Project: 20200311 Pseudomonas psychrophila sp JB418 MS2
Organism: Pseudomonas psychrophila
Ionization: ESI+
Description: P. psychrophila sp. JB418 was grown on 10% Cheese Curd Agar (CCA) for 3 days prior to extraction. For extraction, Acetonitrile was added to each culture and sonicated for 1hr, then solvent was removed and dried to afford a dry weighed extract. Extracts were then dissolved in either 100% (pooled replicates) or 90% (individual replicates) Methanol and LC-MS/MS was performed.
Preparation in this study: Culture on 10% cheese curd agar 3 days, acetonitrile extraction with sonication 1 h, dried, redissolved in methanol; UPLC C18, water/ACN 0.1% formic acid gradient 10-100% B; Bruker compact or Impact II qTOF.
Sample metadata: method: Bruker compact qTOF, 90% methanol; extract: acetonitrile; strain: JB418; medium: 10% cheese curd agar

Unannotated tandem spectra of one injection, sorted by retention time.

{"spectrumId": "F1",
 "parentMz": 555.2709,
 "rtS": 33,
 "mzs": [150.0933,152.1088,159.0867,164.1126,182.1193,183.1185,185.9900,194.1199,196.1312,198.1141,210.1126,212.1295,215.1512,216.1266,217.1341,231.1720,264.2001,294.1833,307.1664,308.1598,309.1807,310.1801,310.2199,311.1755,321.1780,339.1987,339.9141,340.1835,355.1672,357.1966,357.2355,375.2159,375.2728,376.2067,392.2015,446.1274],
 "intensities": [2495,897,809,994,2622,760,585,1082,721,1150,2057,653,1101,536,799,838,877,770,1588,546,10000,1725,673,818,1560,2202,585,594,936,3003,1140,2280,575,634,555,585]}

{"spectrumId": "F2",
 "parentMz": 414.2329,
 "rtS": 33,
 "mzs": [144.8918,146.9747,147.0788,148.0810,148.1217,158.9742,181.0726,183.1455,198.1191,199.1268,200.1507,201.1303,208.7974,212.8664,214.1251,225.1668,225.9221,227.0245,227.1058,227.1239,234.8140,235.9686,238.1477,244.1292,245.1231,246.1247,246.9896,249.1132,256.1090,259.8646,263.2018,278.1561,280.0169,300.9182,325.2546,376.2155],
 "intensities": [580,614,10000,1161,781,670,513,659,536,737,491,759,558,502,513,703,614,547,993,960,480,480,670,9097,491,480,603,480,480,580,480,938,536,480,513,603]}

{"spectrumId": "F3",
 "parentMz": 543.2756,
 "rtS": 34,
 "mzs": [147.0760,148.0565,150.0555,181.0748,186.1125,198.1251,199.1253,219.1292,219.1627,226.1202,226.1736,227.1179,230.1222,244.0666,244.1309,244.1526,245.1324,258.1094,259.0908,259.1273,271.0814,276.1141,277.1184,297.1574,299.1716,309.1408,315.2702,337.0917,338.1328,354.1667,356.1388,356.1625,357.1407,360.8076,373.1687,374.1783],
 "intensities": [1694,729,576,600,623,2423,847,870,623,10000,565,1129,694,647,3401,2825,823,3989,3530,776,635,2800,859,1576,729,576,659,718,659,812,1788,2024,1353,623,9307,1588]}

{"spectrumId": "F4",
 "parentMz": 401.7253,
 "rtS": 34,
 "mzs": [147.0768,148.0818,148.1102,171.1137,175.1231,181.1357,182.1323,201.0317,202.1356,207.0252,207.1235,210.1365,211.1172,212.9133,213.1176,227.1054,229.1562,234.1332,235.1219,244.1299,245.1401,261.1287,266.1689,269.1433,277.0002,281.1902,298.0562,299.1999,300.1550,300.2124,305.6820,334.6962,360.8526,367.7001,387.2403,396.2577],
 "intensities": [5181,1144,1076,2063,1256,3252,1076,1233,1233,1211,1771,1973,1367,1256,1233,1816,1547,1144,2108,10000,1188,3184,1211,1884,1570,2759,1412,2063,1525,2871,1121,1278,1211,1300,1121,1256]}

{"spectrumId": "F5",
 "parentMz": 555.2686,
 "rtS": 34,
 "mzs": [150.0913,159.0895,164.1092,170.0833,182.0810,182.1189,183.1365,197.1445,198.1095,198.1357,210.1176,213.1302,216.1252,229.1741,231.1843,244.1238,258.1344,292.1624,307.1637,307.2122,308.1880,309.1807,310.1883,310.2314,311.1528,311.1823,321.1861,337.9380,339.1911,340.2108,341.2086,357.1978,358.1969,373.1934,375.2100,519.2562],
 "intensities": [2581,1913,551,515,920,3213,650,596,569,668,523,578,2076,533,1002,1047,1173,541,2428,515,515,10000,1390,541,515,704,1317,605,3059,587,822,1165,1074,713,1851,523]}

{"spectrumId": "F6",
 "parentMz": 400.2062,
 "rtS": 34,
 "mzs": [147.0790,150.1021,166.0942,167.0913,180.1237,200.1509,205.0979,207.1246,210.1137,210.1650,211.1204,221.0221,227.0991,235.0265,235.1174,244.1305,245.1294,250.1319,258.1145,261.1165,280.0716,281.2049,282.0367,286.1606,291.1270,298.1731,299.2095,300.1598,311.6684,324.2036,344.0979,344.2166,357.1618,365.7990,394.2181,396.2680],
 "intensities": [3359,1098,1754,991,830,884,803,2089,844,790,1353,870,2142,897,1232,10000,1138,817,776,1017,870,1299,750,910,1259,763,2759,1486,1165,803,776,1285,1085,803,763,1820]}

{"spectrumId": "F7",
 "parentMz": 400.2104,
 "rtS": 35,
 "mzs": [147.0767,166.0903,169.0930,171.1171,175.1310,181.1343,181.1576,196.0711,207.1242,211.1208,217.9677,218.9817,227.0990,228.1515,229.1203,235.1201,242.9203,244.1283,245.1291,247.1395,258.1302,261.1198,269.1686,270.1974,281.1996,286.2189,299.2117,331.1723,332.1904,340.1703,345.1860,349.1759,365.1947,383.7298,385.2823,396.2674],
 "intensities": [3816,3105,1908,3257,1553,2876,1603,2544,3589,4758,1985,1476,4683,1934,2086,2010,1527,10000,2825,1553,1501,2213,1577,1934,3206,2036,4426,1781,1425,1654,1603,1603,1755,3105,1730,1553]}

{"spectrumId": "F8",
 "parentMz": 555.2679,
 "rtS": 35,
 "mzs": [150.0923,164.1069,165.0502,182.1166,183.1291,196.1340,198.1196,199.1113,210.1147,210.1332,216.1231,217.1442,229.1531,231.1737,232.1425,244.1350,252.0712,293.1743,307.1625,309.1808,310.1781,310.2193,321.1921,328.1755,339.1861,340.2037,355.1911,355.2255,357.2043,373.1575,375.2333,376.2023,376.2278,378.1610,382.1197,392.1794],
 "intensities": [1069,560,405,3958,464,486,789,582,914,641,1127,420,715,1857,428,428,486,538,884,10000,2299,767,1149,428,1260,494,413,531,3037,435,936,442,693,428,428,450]}

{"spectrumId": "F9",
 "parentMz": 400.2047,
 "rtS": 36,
 "mzs": [147.0768,166.0870,169.1378,171.1149,181.1343,182.1316,186.1222,194.0942,205.8554,207.0629,207.1276,211.1191,212.1636,216.1257,223.1602,227.0990,228.1096,233.1230,235.1189,244.1286,245.1384,246.1593,247.1368,266.1652,277.0139,277.1755,278.8262,285.0844,299.2044,299.2461,300.2099,303.1399,335.1701,345.1892,345.8764,396.2570],
 "intensities": [2084,2253,864,1204,988,1821,895,1003,972,988,1157,3750,988,1528,1250,2145,1343,864,1744,10000,2377,1250,1296,1543,895,926,1034,880,2222,1666,1559,941,1127,2578,1019,1620]}

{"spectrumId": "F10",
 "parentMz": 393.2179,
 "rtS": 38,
 "mzs": [147.9617,150.0930,152.1139,153.0989,158.1080,161.0793,164.1112,180.1018,184.0067,191.9888,194.1122,198.1107,199.1162,210.1108,210.1488,212.1324,216.1219,219.0828,222.1514,230.1393,241.1568,242.0976,258.1299,263.1679,270.1306,290.1636,307.1608,309.0793,309.1816,310.1907,311.1757,339.1966,350.1326,355.1873,356.2087,357.2040],
 "intensities": [911,7754,864,832,895,754,1382,1240,895,958,1899,4395,879,911,832,1947,10000,1005,754,2920,1602,801,1617,769,801,754,848,895,4897,1099,785,989,879,989,769,2825]}

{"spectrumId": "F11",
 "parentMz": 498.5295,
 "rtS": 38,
 "mzs": [148.0677,155.0888,155.1186,169.0649,183.1517,196.1013,205.1555,210.1566,213.0897,229.1141,230.1136,231.1183,235.1590,237.0017,240.1643,244.1380,246.1437,252.0141,275.0127,304.1985,309.1846,323.2478,324.1973,332.1412,347.2113,355.1792,376.1803,396.0466,397.4349,404.6738,453.3510,470.2278,474.2982,481.2461,488.7823,493.2724],
 "intensities": [1315,857,827,872,1418,798,886,827,916,2083,10000,3384,857,1005,1152,1448,1196,916,989,783,798,1049,827,783,901,1211,798,901,945,798,960,916,857,945,916,872]}

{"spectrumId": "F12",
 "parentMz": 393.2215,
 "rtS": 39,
 "mzs": [150.0945,151.0916,154.0887,156.0660,159.0869,163.0662,164.1069,169.1651,180.1048,182.1215,184.1591,186.0383,198.1136,199.1170,200.1336,210.1181,212.1264,216.1245,217.1409,228.9567,230.1421,240.1214,241.1251,242.1725,244.1149,258.1388,269.1435,271.9348,286.1602,308.2000,309.1778,311.1875,312.2196,339.1984,344.1626,357.2056],
 "intensities": [6973,965,1327,978,1917,831,1716,1220,1890,2842,791,724,5391,791,791,2131,1046,10000,697,778,2573,1032,845,925,697,1890,737,697,911,804,3083,737,764,1126,764,1730]}

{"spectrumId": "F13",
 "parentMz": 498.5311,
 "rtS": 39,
 "mzs": [145.0461,145.0644,155.0878,170.0716,179.1213,209.1333,212.1420,213.0887,228.9378,229.1543,230.1111,231.1178,238.1662,240.1625,246.1429,246.1650,278.8042,299.0650,319.2432,330.2103,334.1866,343.1962,352.1646,355.1908,356.1976,365.0617,365.2125,366.2303,370.1344,375.1981,387.4167,411.3707,426.3126,474.2828,482.2644,488.2206],
 "intensities": [1046,1541,4163,1103,1293,1293,970,1901,1103,1236,10000,2625,1141,1331,1388,1046,1160,1083,989,1027,970,1236,1426,989,1008,1008,1293,1008,970,1046,970,1331,970,1027,1027,1008]}

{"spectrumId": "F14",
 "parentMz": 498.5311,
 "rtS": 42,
 "mzs": [145.0493,146.1010,155.0874,163.0655,175.9873,190.1239,213.0854,225.8675,229.1163,230.1164,231.1217,231.1705,235.1249,244.1329,246.1475,251.1477,254.1667,266.1658,268.1970,287.1826,297.8464,303.2178,315.1812,338.1763,345.1733,355.1921,359.4429,363.9275,365.2336,371.9729,376.8512,380.7389,383.3330,409.1867,440.1260,479.2639],
 "intensities": [931,832,1721,1030,861,818,945,804,1157,10000,3062,1100,889,1100,1143,776,931,945,1129,903,790,804,847,790,804,889,804,776,1100,832,931,959,847,804,847,1058]}

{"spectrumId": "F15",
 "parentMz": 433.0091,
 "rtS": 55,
 "mzs": [144.9567,154.9580,162.8355,170.9290,174.9683,175.9763,182.9486,184.0752,186.9221,186.9681,187.0842,198.1137,198.9415,198.9686,200.9791,210.9740,216.9820,217.9882,218.9714,222.9671,225.1186,228.9819,230.9905,234.9870,249.0099,250.1039,260.1395,261.8258,275.0045,276.0096,277.0013,277.9943,279.0046,288.9957,295.0048,296.0076],
 "intensities": [1598,620,989,649,4905,969,709,759,649,2228,670,689,879,4097,1519,2037,1588,899,729,939,689,879,739,1528,1139,979,709,659,679,959,10000,1199,939,2247,1418,750]}

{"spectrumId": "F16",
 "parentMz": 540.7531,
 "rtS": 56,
 "mzs": [145.0502,147.0930,163.0776,182.1272,189.1113,191.1160,192.1147,200.8756,210.1081,244.0544,263.1290,309.7936,320.1618,321.1851,334.9293,335.1577,339.2053,354.2188,372.0920,384.1579,406.9549,417.7123,418.2172,418.7098,418.7415,432.7120,433.2155,433.7220,441.7204,442.2249,442.8810,444.7279,450.9424,471.4312,503.9597,510.2706],
 "intensities": [1870,2006,1464,1409,1924,1409,1924,1382,2330,1437,3794,2006,1788,1464,1437,2385,1409,1572,1735,1517,1437,8213,4255,1599,1735,10000,4824,3630,2791,2412,1599,1409,1409,1409,1680,1924]}

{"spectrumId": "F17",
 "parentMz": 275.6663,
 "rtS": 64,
 "mzs": [147.9327,152.9999,155.1003,159.0110,160.9933,164.9921,168.0778,169.1324,173.9407,177.0239,178.1326,185.0234,185.1028,189.0264,191.0012,191.0315,197.0019,197.1287,198.8556,201.0347,203.1237,205.0201,205.0623,207.1567,217.1348,219.0298,219.0700,232.1567,233.1242,239.1517,240.1585,251.0221,251.1590,256.1739,259.1588,260.1350],
 "intensities": [662,1181,607,971,861,1005,618,773,552,541,552,552,3831,1964,629,1082,585,651,673,585,541,1953,552,629,795,1259,872,1236,552,10000,2527,883,607,1082,662,762]}

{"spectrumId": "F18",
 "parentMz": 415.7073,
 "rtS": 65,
 "mzs": [153.0641,155.0859,158.9771,178.1273,183.1445,184.1278,184.1561,188.0964,200.1007,200.1525,201.0925,202.0907,209.1111,212.1167,213.0796,218.1138,227.1145,233.0230,236.9336,239.8709,251.1671,255.1077,271.8159,272.1333,272.2029,293.1649,299.1189,311.7284,315.1738,315.2192,327.2003,376.1952,386.1456,403.1743,404.1785,405.1727],
 "intensities": [1276,1666,1357,1091,1501,1687,1132,3560,3333,1564,6255,4094,1276,1461,1235,1276,1152,1317,1501,1605,1255,1420,1193,3848,1152,1276,1420,1152,2612,1132,1338,1338,1132,10000,4587,2242]}

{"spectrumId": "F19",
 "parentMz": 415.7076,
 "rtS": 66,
 "mzs": [155.0833,161.0893,183.1292,183.1547,188.0932,190.8748,200.1015,200.1502,201.0913,202.0979,217.1238,218.0033,218.1158,227.1043,229.1322,255.0999,272.1389,273.1414,285.3168,293.1603,298.1609,302.9968,312.9631,315.1790,327.2181,335.3857,353.1924,366.9440,375.1740,375.2070,378.1587,386.1753,403.1753,404.1761,405.1849,405.2128],
 "intensities": [1211,540,967,2142,2849,610,4773,540,3433,1647,662,723,1263,871,671,793,3118,566,531,1847,497,566,514,1516,497,505,514,697,1124,915,523,793,10000,1925,854,549]}

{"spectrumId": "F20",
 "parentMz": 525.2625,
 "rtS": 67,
 "mzs": [147.0794,148.0783,175.1128,186.9458,200.1407,227.1071,228.1180,241.9921,244.1297,244.1827,245.1290,245.1582,248.0542,251.9697,254.1787,260.1815,266.8789,277.0121,284.9322,285.0906,288.8885,294.9127,307.0036,319.0334,388.0386,389.8323,391.4140,397.4781,399.7779,408.9448,410.1353,429.2465,448.7895,459.1624,466.2199,500.2332],
 "intensities": [2471,342,360,307,318,1226,336,389,10000,548,1032,419,330,330,389,342,318,1014,336,318,378,324,424,324,383,407,312,324,324,312,348,307,419,378,318,318]}

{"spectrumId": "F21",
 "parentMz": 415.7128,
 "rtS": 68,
 "mzs": [157.0898,157.1042,162.8801,166.1474,169.1148,178.1091,182.9392,183.1229,183.1492,185.0931,195.9180,200.1055,201.0993,207.9613,213.0988,227.1134,238.1732,240.9110,255.1363,258.9613,272.1312,273.1346,277.0089,282.1227,284.9378,315.1739,316.1820,318.3270,375.1792,375.2317,376.1800,386.1592,388.1999,403.1712,403.2223,403.3148],
 "intensities": [1266,1307,1058,996,1245,1038,996,1245,1266,1660,1079,2925,1598,1121,1100,1390,1058,1058,1141,1764,10000,3589,1764,1058,1038,8550,1453,1162,2573,1722,1079,2241,1100,2634,1058,1017]}

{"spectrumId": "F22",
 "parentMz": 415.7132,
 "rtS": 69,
 "mzs": [155.0839,157.0907,157.1129,172.8620,183.1243,183.1517,184.1113,200.1019,201.0884,201.1465,218.1185,218.8637,220.0632,221.0923,223.1592,227.1266,235.8922,242.9061,254.8804,255.1110,272.1354,273.1375,278.1028,310.8831,315.1772,316.1780,317.2162,332.8068,347.9786,375.1808,375.2360,376.2097,378.1865,386.1571,403.1759,404.1823],
 "intensities": [548,781,1470,581,1188,1470,756,2209,2625,681,548,756,515,615,673,1071,515,648,507,2052,10000,1587,515,631,7573,1071,581,565,548,3994,656,806,656,1030,4519,507]}

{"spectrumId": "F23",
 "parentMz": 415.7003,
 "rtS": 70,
 "mzs": [154.0502,180.9242,183.1273,183.1508,188.0914,195.0993,198.9828,200.1046,200.1611,201.0884,201.1514,202.0885,213.0878,213.1149,218.1124,223.9170,237.1482,251.1533,255.1145,262.8914,263.1295,272.1325,273.1355,274.1527,315.1734,315.2015,316.1639,316.1945,332.9004,341.8700,375.1776,400.8549,403.1785,404.1859,404.2556,405.2108],
 "intensities": [964,1068,1781,2360,5415,994,979,4792,1187,4941,1098,1246,1572,1379,934,1053,920,934,1143,875,891,4363,1202,1157,2136,1172,1395,979,1335,1068,1617,1068,10000,2773,1113,1499]}

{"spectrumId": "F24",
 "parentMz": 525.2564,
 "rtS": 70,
 "mzs": [147.0789,148.9916,169.0771,174.9842,177.0076,183.1538,195.8730,212.9441,227.1046,242.0784,244.1302,245.1369,253.8801,261.1740,266.9387,270.9792,271.1114,277.0019,279.1868,279.3172,320.7478,333.8478,338.9012,351.2147,357.1791,358.2143,360.8618,366.1439,373.1844,392.1963,422.7798,448.2792,455.1689,468.2739,482.1674,499.2732],
 "intensities": [2646,342,386,348,399,355,456,329,975,361,10000,1722,367,336,355,310,437,919,361,317,399,310,336,323,500,323,329,367,310,317,348,367,329,348,323,450]}

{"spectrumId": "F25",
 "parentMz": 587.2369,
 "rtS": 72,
 "mzs": [145.0494,162.0877,198.0975,226.1202,228.1054,229.1225,231.1184,244.0928,247.1204,263.1434,264.1270,275.1375,276.9971,295.0121,300.0511,301.0622,340.9951,341.1494,341.1915,342.1493,343.1497,348.9563,353.1346,371.1707,382.8909,389.1675,390.1707,390.1989,407.1798,408.1823,408.2353,427.2487,490.3674,551.2231,551.2744,570.2280],
 "intensities": [862,1031,636,870,1232,837,588,749,2343,1948,1022,612,604,620,588,692,701,10000,1771,1305,660,628,668,2456,596,3333,1755,950,3027,1151,692,564,636,1538,620,628]}

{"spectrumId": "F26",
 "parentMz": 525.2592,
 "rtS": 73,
 "mzs": [147.0764,178.9954,179.9900,187.0371,192.1083,199.8752,224.0846,226.1178,227.0963,228.9772,244.1285,245.1386,252.8409,263.0699,275.0139,276.9950,278.8380,281.0302,282.8904,286.7856,302.9281,306.1326,308.1719,308.9836,318.9432,329.6886,336.9229,345.9965,362.8863,371.9152,380.9123,390.4568,394.1476,394.9324,442.2614,476.0384],
 "intensities": [3091,487,453,557,574,705,496,1296,1183,514,10000,1479,470,496,583,740,453,487,514,522,453,487,540,601,609,548,496,566,679,487,609,566,496,609,479,470]}

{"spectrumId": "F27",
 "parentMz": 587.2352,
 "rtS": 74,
 "mzs": [153.0763,155.0569,162.0908,166.0854,198.0924,226.1178,246.1073,247.1214,248.1201,263.1382,264.1178,277.0150,277.9998,305.1493,318.7777,323.8527,341.1507,341.2080,342.1539,345.0049,347.9577,353.1384,354.1564,355.1743,357.4056,371.1644,386.4676,389.1768,390.0048,390.1743,407.2026,408.1653,426.1738,472.2403,551.2245,552.2156],
 "intensities": [551,512,1412,512,845,520,535,1940,683,2864,784,613,512,1350,558,497,10000,1078,2289,721,512,962,566,923,574,1730,675,2467,621,1008,2125,528,1901,504,869,1001]}

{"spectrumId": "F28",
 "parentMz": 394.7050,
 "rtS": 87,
 "mzs": [148.0655,152.1107,154.0910,170.9386,184.1241,195.0397,197.1315,197.9893,199.1126,202.9714,208.8587,216.8001,231.1081,231.9289,232.0414,241.1262,243.1373,244.1290,244.1652,258.0139,258.1539,260.0631,269.1117,276.0009,277.0015,282.9003,283.9800,284.0299,286.1497,304.8863,354.1642,356.1084,371.2386,378.1971,382.2200,383.2041],
 "intensities": [1061,1266,2532,1388,1183,1285,2449,1571,1163,1224,1224,1163,1204,1714,1082,2776,10000,1531,1245,2184,1143,1082,1346,2041,1102,1082,1143,1102,4612,1367,1552,1204,5103,1224,1306,1571]}

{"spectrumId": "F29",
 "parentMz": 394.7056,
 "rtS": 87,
 "mzs": [157.1087,165.1048,168.1199,183.1507,197.1305,199.0255,199.1100,199.1495,215.1431,219.9409,226.1404,227.0991,228.1013,231.0960,241.1282,242.1351,243.1341,244.1514,246.9290,254.8990,258.1548,258.1868,259.1570,269.1215,269.1653,270.1261,275.1530,284.1509,285.1636,286.1531,286.1876,312.1996,354.2274,371.2417,372.2425,382.2312],
 "intensities": [3171,906,892,1448,2222,892,1082,994,862,848,1009,1375,1155,1228,10000,1418,2251,1228,1009,1038,5835,1448,1199,5410,1213,848,906,862,950,5483,1578,1199,921,5352,1901,1375]}

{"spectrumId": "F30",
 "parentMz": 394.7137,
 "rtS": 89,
 "mzs": [152.1111,157.1120,158.1177,197.1318,199.1057,215.1456,226.1223,226.1445,227.1032,230.8987,234.9908,241.0838,241.1323,242.1280,242.1499,243.1317,258.1541,259.1046,261.1203,269.1355,270.1274,271.9519,273.0576,286.1507,287.1512,304.8900,305.1502,311.1645,312.1882,313.1943,323.1606,326.2694,327.1580,354.2164,371.2360,372.2401],
 "intensities": [1030,2015,717,2957,2666,1221,1064,873,1948,795,706,795,10000,1086,986,2061,5127,907,773,3572,974,784,717,6416,2351,706,817,1108,851,784,728,706,784,918,6909,762]}

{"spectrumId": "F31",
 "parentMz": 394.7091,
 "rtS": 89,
 "mzs": [147.0862,154.1174,157.1096,167.0635,175.1126,181.0986,193.9018,197.1289,199.1177,200.0444,201.1474,227.0994,229.1557,241.0792,241.1306,243.1330,258.1528,261.1365,263.1689,269.1187,269.1735,269.9630,278.0339,286.1471,287.1560,291.9158,317.9443,318.8982,324.9193,354.2151,355.9678,371.2300,372.2445,375.8959,381.1662,391.1795],
 "intensities": [1824,1636,1698,1761,1636,3081,1792,6006,2358,2515,1792,2642,2327,2075,3364,7832,1824,1730,2673,4214,1824,1824,1761,10000,1949,1636,1824,1792,1855,2390,1855,7451,3835,1887,1698,1666]}

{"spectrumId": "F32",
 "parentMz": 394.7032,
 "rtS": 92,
 "mzs": [157.1095,177.1189,181.1059,183.1128,186.1179,195.0729,197.1306,198.1330,199.1190,213.0863,215.1077,215.1378,215.9550,223.0660,225.1217,226.1165,227.1262,231.1100,241.0795,241.1256,243.1338,244.1424,258.1578,262.9999,269.1316,286.1502,287.1614,289.9135,308.1670,311.1749,321.8896,330.1469,354.1625,371.2410,372.2447,382.2057],
 "intensities": [2205,1089,1487,1154,1589,1321,3770,1398,1731,1115,936,1410,884,1128,1538,872,936,820,846,3552,8872,1000,1680,1102,2000,10000,1051,833,1897,1025,833,846,1589,6064,2615,1461]}

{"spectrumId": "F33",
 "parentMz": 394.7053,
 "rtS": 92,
 "mzs": [162.0983,167.0831,181.1092,192.8930,197.1250,215.0341,215.1466,226.1159,227.1054,231.1017,235.8855,241.1286,242.1755,242.9152,243.1318,244.1316,244.1754,247.0232,258.1617,259.1590,261.8940,265.9091,266.8176,268.9148,269.1190,286.1530,286.2206,287.1006,328.2205,347.1827,369.2446,371.2430,371.3032,372.2468,382.2014,382.2371],
 "intensities": [1198,1381,2213,1302,3464,1302,1537,1224,1875,1381,1198,2786,1484,1276,10000,1666,1328,1172,2266,2162,1432,1276,1250,1510,2761,7031,1381,1641,1537,1432,1459,9321,1406,2864,2266,1823]}

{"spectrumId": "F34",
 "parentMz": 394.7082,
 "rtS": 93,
 "mzs": [157.1088,157.1279,182.0820,186.1308,197.1291,198.1277,215.1429,225.1214,227.1016,231.1297,241.0865,241.1304,242.1400,243.1352,243.1848,244.1413,258.1595,259.1039,261.1437,269.1258,286.1481,286.1788,311.1637,323.8108,354.2041,371.2404,372.2327,375.2440,381.2073,382.2033,383.2482],
 "intensities": [1206,980,779,804,4421,1244,1244,829,1595,1143,1256,2939,1646,5781,880,804,1420,867,1382,3040,10000,2350,804,817,905,6206,2700,767,779,2299,842]}

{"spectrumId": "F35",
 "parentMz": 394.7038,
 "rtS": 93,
 "mzs": [153.1128,154.0875,157.1074,167.0795,181.0938,182.1012,197.1277,198.1225,199.1272,204.8670,213.1010,224.1030,226.9793,227.1112,228.1211,241.0959,241.1279,243.1357,259.0408,259.0930,259.1795,269.1184,277.0012,286.1553,287.1479,298.9030,310.9588,329.1861,354.1889,354.2118,354.2549,371.2389,373.2464,381.2235,383.2220,384.2234],
 "intensities": [2556,2532,3433,1730,1704,2106,10000,1454,1378,1504,1428,1328,1930,3083,1604,1554,5791,9297,1404,2156,2380,3008,1930,6616,1930,1328,1378,1504,1604,1454,1354,9375,1604,3359,1528,1428]}

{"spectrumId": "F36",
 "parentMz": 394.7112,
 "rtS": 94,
 "mzs": [155.0861,156.0892,157.1086,167.0951,181.1057,191.1498,195.1081,197.1291,213.1009,220.9387,227.1069,231.1036,236.0459,241.0759,241.1299,241.1674,243.1327,244.1380,258.1542,259.0897,269.1196,272.8796,286.1479,287.1543,297.0906,308.1598,308.9953,325.2255,344.1853,347.8170,363.3456,371.2399,372.2415,382.2346],
 "intensities": [2397,1307,2664,1526,2131,1792,1647,4648,2009,1307,1864,1259,1404,2397,4067,1356,9854,3147,3342,1549,3147,1477,10000,1816,1647,1404,1259,1356,1332,1671,1719,6318,1332,1307]}

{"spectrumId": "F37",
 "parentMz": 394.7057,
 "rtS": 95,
 "mzs": [146.9791,153.1122,154.0896,157.1115,167.0836,181.0988,193.0964,197.1291,198.1292,199.1041,227.1015,236.9502,241.0798,241.1307,243.1362,244.1314,244.1524,258.1555,263.1569,269.1274,270.1798,286.1485,294.3500,322.8240,340.1926,347.1810,353.2369,354.1710,371.2437,371.3300,372.2397,379.2086,382.2036],
 "intensities": [1414,1113,1863,2184,1477,1092,1071,6426,2484,2399,1071,1199,1885,3555,9209,2013,2505,2656,1906,2141,1071,7686,1092,1113,1071,1371,1456,1499,10000,1199,1456,1113,1113]}

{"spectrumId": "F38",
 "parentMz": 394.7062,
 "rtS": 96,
 "mzs": [152.0867,153.1104,154.0872,157.1105,163.0859,181.0970,186.1268,197.1297,199.1077,204.9691,215.1377,227.0958,240.1600,241.0830,241.1230,242.1251,243.1370,243.9228,244.1401,258.1710,269.1252,286.1529,287.1493,298.0880,309.1477,354.2084,355.2563,371.2477,372.2406,382.2152],
 "intensities": [1654,1350,1768,2300,2625,2281,1635,5933,1749,1312,2300,2053,1521,2433,4563,1141,8555,1122,1844,3328,3364,10000,1692,1160,1255,2625,1787,8745,2927,3384]}

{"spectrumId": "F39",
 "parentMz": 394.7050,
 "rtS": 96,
 "mzs": [154.0856,157.1088,158.1140,181.0985,191.0229,197.1282,201.0860,213.0846,215.1379,241.0814,241.1342,241.1961,242.1206,243.1344,243.1643,244.1328,252.7810,258.1624,261.1470,263.1855,263.8850,269.1262,275.1612,280.8783,282.9007,286.1508,287.1540,308.1505,320.0400,354.1563,371.2408,372.2484,372.2987,380.8119,381.2350,382.2263],
 "intensities": [1405,2224,1020,920,920,7979,1121,970,1254,2157,3679,953,1087,8931,2007,2559,986,2324,1555,920,1070,2424,1472,953,920,10000,4749,1003,1020,1672,9600,1940,903,1003,1020,1305]}

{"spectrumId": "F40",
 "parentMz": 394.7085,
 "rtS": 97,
 "mzs": [151.0858,157.1148,163.0880,197.1302,198.1237,199.1094,215.1380,225.1255,226.1157,227.1109,230.1419,241.0879,241.1273,242.0901,243.1378,244.1367,258.1555,259.1649,269.1217,285.1613,286.1504,287.1548,311.1577,312.1776,336.1459,353.2246,354.2118,370.1808,371.2433,371.2895,372.2351,381.2315,381.2874,382.2280],
 "intensities": [963,1366,884,7764,1157,2158,833,1925,1925,1248,963,2119,5293,897,9985,3237,2496,1937,4915,1157,7466,2041,1144,949,963,1300,1339,1456,10000,1898,1677,1014,858,2537]}
